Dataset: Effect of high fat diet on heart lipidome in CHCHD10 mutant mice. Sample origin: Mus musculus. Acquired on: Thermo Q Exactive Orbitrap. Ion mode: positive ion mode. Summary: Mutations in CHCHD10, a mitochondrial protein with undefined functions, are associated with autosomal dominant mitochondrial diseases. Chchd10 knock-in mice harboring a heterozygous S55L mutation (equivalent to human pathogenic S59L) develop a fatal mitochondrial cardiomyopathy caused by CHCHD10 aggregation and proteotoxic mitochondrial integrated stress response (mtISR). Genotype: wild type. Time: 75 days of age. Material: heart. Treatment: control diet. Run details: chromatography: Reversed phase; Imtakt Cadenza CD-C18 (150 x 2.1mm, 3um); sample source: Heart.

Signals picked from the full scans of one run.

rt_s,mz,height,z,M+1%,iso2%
1363,625.518,4.7e7,1,47,-
1364,650.643,8.1e7,1,49,11
1364,632.633,6.2e7,1,46,11
1370,601.518,1.4e8,1,38,-
1373,627.534,1.8e7,1,47,-
1378,710.628,8.3e7,1,50,13
1378,736.643,3.9e7,1,51,14
1378,762.659,1.1e7,1,53,14
1379,684.612,2.3e7,1,46,12
1380,575.503,7.8e6,1,46,-
1384,855.682,2.6e7,1,60,25
1384,713.549,2.1e7,1,52,16
1384,535.377,1.7e7,1,35,-
1384,817.608,1.3e7,-,-,-
1384,854.703,1.2e7,-,-,-
1384,577.425,1.2e7,1,37,15
1384,659.502,9.8e6,1,52,-
1384,699.534,6.6e6,1,64,10
1385,812.653,1.8e9,1,60,18
1385,795.627,8.5e8,1,60,18
1385,882.731,2.7e7,1,58,23
1385,839.664,1.9e7,1,51,24
1385,645.487,1.7e7,1,50,-
1385,603.440,1.5e7,1,48,15
1385,467.315,1.4e7,1,31,-
1385,896.747,1.4e7,1,66,22
1385,868.715,1.3e7,1,65,33
1385,509.362,9.7e6,1,35,-
1385,591.440,9.5e6,1,40,6
1385,455.315,9.2e6,1,29,-
1385,671.502,9.0e6,1,49,19
1385,399.252,8.9e6,1,29,-
1385,523.378,8.9e6,1,47,-
1385,441.299,8.2e6,1,36,-
1385,777.617,7.9e6,1,53,17
1386,853.680,7.2e6,-,-,-
1387,818.612,7.5e6,1,36,-
1391,1056.833,6.4e6,1,82,32
1393,603.529,1.3e7,1,42,-
1393,577.518,1.0e7,1,42,10
1397,764.675,4.9e7,1,54,16
1397,738.659,4.3e7,1,51,15
1398,790.691,3.6e7,1,54,-
1398,712.644,1.1e7,1,52,13
1399,890.779,7.0e6,1,64,-
1402,816.706,3.3e7,1,58,-
1402,968.769,6.9e6,1,77,-
1404,842.722,3.0e7,1,60,-
1404,866.722,6.7e6,1,55,-
1405,868.737,2.8e7,1,63,-
1405,918.753,1.6e7,1,68,-
1405,892.737,1.0e7,1,68,-
1406,804.706,8.8e6,1,57,20
1408,944.768,3.0e7,1,72,-
1408,798.674,6.4e6,1,62,21
1409,830.721,1.2e7,1,61,18
1409,856.738,6.7e6,1,61,19
1409,994.784,6.6e6,1,72,-
1414,880.716,2.6e8,1,65,21
1414,863.690,9.1e7,1,66,21
1414,766.690,8.8e7,1,53,15
1415,792.706,1.7e8,1,57,17
1415,740.675,1.5e7,1,55,16
1416,818.722,2.3e8,1,58,17
1416,970.783,1.9e7,1,63,-
1416,996.799,8.9e6,1,74,-
1416,823.677,6.6e6,1,48,-
1418,844.737,2.4e8,1,59,-
1421,896.768,2.5e8,1,64,-
1421,870.753,2.1e8,1,63,-
1421,894.753,4.2e7,1,64,-
1421,901.724,7.0e6,1,60,-
1423,946.784,1.1e8,1,67,-
1423,920.768,9.6e7,1,64,-
1426,972.799,3.0e7,1,65,-
1426,832.738,2.7e7,1,59,21
1426,858.753,1.7e7,1,57,25
1426,806.722,1.5e7,1,60,-
1427,884.769,8.4e6,1,59,-
1428,998.814,1.5e7,1,75,-
1429,922.784,2.0e8,1,64,-
1429,927.739,7.5e6,1,41,-
1432,878.814,1.5e7,1,59,13
1432,864.800,1.2e7,1,57,-
1432,825.692,1.1e7,1,48,23
1433,820.737,9.3e8,1,57,18
1433,794.722,3.7e8,1,56,17
1433,768.706,4.3e7,1,48,13
1433,930.846,3.6e7,1,57,25
1433,904.830,3.0e7,1,60,20
1433,916.831,2.4e7,1,69,-
1433,890.815,2.4e7,1,59,20
1433,549.487,1.7e7,1,39,-
1433,851.708,1.6e7,1,65,-
1433,575.503,1.5e7,1,46,-
1433,547.471,9.1e6,1,53,-
1433,521.456,8.1e6,1,30,-
1434,846.753,1.2e9,1,60,19
1434,902.815,8.3e6,1,72,-
1435,573.487,7.8e6,1,54,-
1436,872.768,1.1e9,1,62,-
1436,898.784,8.8e8,1,64,-
1436,942.846,2.0e7,1,69,-
1436,877.724,1.6e7,1,63,-
1438,956.862,3.0e7,1,54,-
1438,982.877,2.0e7,1,65,34
1438,968.862,1.5e7,1,75,-
1439,974.815,2.6e7,1,71,-
1439,903.739,1.4e7,1,72,-
1440,948.799,1.3e8,1,72,-
1441,1000.830,1.0e7,1,74,-
1444,860.768,4.6e7,1,61,23
1444,834.753,3.5e7,1,58,19
1444,886.784,2.9e7,1,69,26
1444,808.737,1.8e7,1,57,20
1445,950.814,1.8e8,1,67,23
1446,924.799,3.4e8,1,64,-
1446,976.830,3.3e7,1,79,29
1446,912.799,1.1e7,1,57,-
1446,929.754,9.2e6,1,63,-
1446,1008.892,7.2e6,1,68,-
1450,829.797,2.1e8,1,57,16
1450,932.862,4.5e7,-,-,-
1450,918.847,3.7e7,1,57,-
1450,853.724,1.7e7,1,50,-
1450,828.790,1.5e7,-,-,-
1450,934.869,1.2e7,-,-,-
1451,848.769,2.0e9,1,61,18
1451,549.487,3.7e7,1,52,-
1451,945.865,2.0e7,-,-,-
1451,603.534,1.5e7,1,50,-
1452,822.753,8.7e8,1,57,18
1452,892.830,2.0e7,1,61,-
1453,874.784,2.1e9,1,62,20
1453,900.799,1.3e9,1,61,-
1453,796.737,6.9e7,1,55,18
1453,575.503,3.8e7,1,44,-
1453,577.519,2.6e7,1,40,-
1453,906.846,2.4e7,1,59,21
1453,601.518,2.3e7,1,49,-
1453,551.503,1.4e7,1,51,-
1453,523.471,9.0e6,-,-,-
1455,984.894,2.0e7,1,69,-
1455,970.878,1.8e7,1,74,-
1456,958.878,4.2e7,1,66,-
1456,944.862,3.2e7,-,-,-
1456,933.865,2.8e7,-,-,-
1457,879.739,1.9e7,1,52,-
1459,905.755,1.3e7,1,59,-
1462,926.815,2.0e8,1,62,-
1463,952.830,1.3e8,1,67,-
1463,862.784,8.5e7,1,62,19
1463,888.800,7.1e7,1,62,25
1463,836.769,4.9e7,1,60,20
1463,978.846,3.6e7,1,70,30
1463,914.815,3.1e7,1,68,-
1463,810.753,1.0e7,1,61,18
1464,1004.861,8.2e6,1,78,30
1468,986.909,3.2e7,1,68,28
1468,972.893,3.1e7,1,66,-
1468,907.769,2.0e7,1,63,-
1469,902.815,1.9e9,1,64,22
1469,928.830,1.5e8,1,63,-
1469,960.893,5.7e7,1,62,27
1469,946.878,4.7e7,1,63,22
1470,876.800,2.8e9,1,63,20
1470,603.534,5.3e7,1,42,15
1470,882.757,1.4e7,-,-,-
1473,577.518,9.2e7,1,41,9
1473,876.729,1.4e7,-,-,-
1474,850.784,2.0e9,1,60,18
1474,551.503,2.6e7,1,41,20
1475,920.862,3.6e7,1,67,22
1476,824.769,2.0e8,1,56,17
1476,934.878,4.9e7,1,63,21
1476,850.870,1.2e7,1,65,-
1476,907.850,8.4e6,1,85,-
1477,881.755,2.4e7,-,-,-
1479,855.739,1.4e7,1,55,18
1479,714.617,6.9e6,-,-,-
1481,954.846,4.5e7,1,69,-
1481,980.862,2.5e7,1,59,-
1481,910.821,7.4e6,1,64,-
1482,890.815,6.9e7,1,64,26
1482,916.831,4.3e7,1,69,34
1482,838.784,7.2e6,1,61,-
1483,864.800,4.6e7,1,65,19
1483,942.846,7.2e6,1,74,-
1483,1006.878,7.1e6,1,74,-
1488,369.351,2.6e7,1,32,5
1488,690.617,2.1e7,1,53,13
1488,935.801,1.1e7,1,55,17
1488,860.806,7.5e6,1,57,-
1489,930.846,3.7e8,1,66,25
1489,1014.939,9.1e6,1,63,29
1491,956.862,4.7e7,1,76,-
1491,988.924,4.0e7,1,69,29
1491,974.909,3.1e7,1,69,26
1491,909.785,2.3e7,1,60,24
1491,1000.924,8.3e6,1,79,-
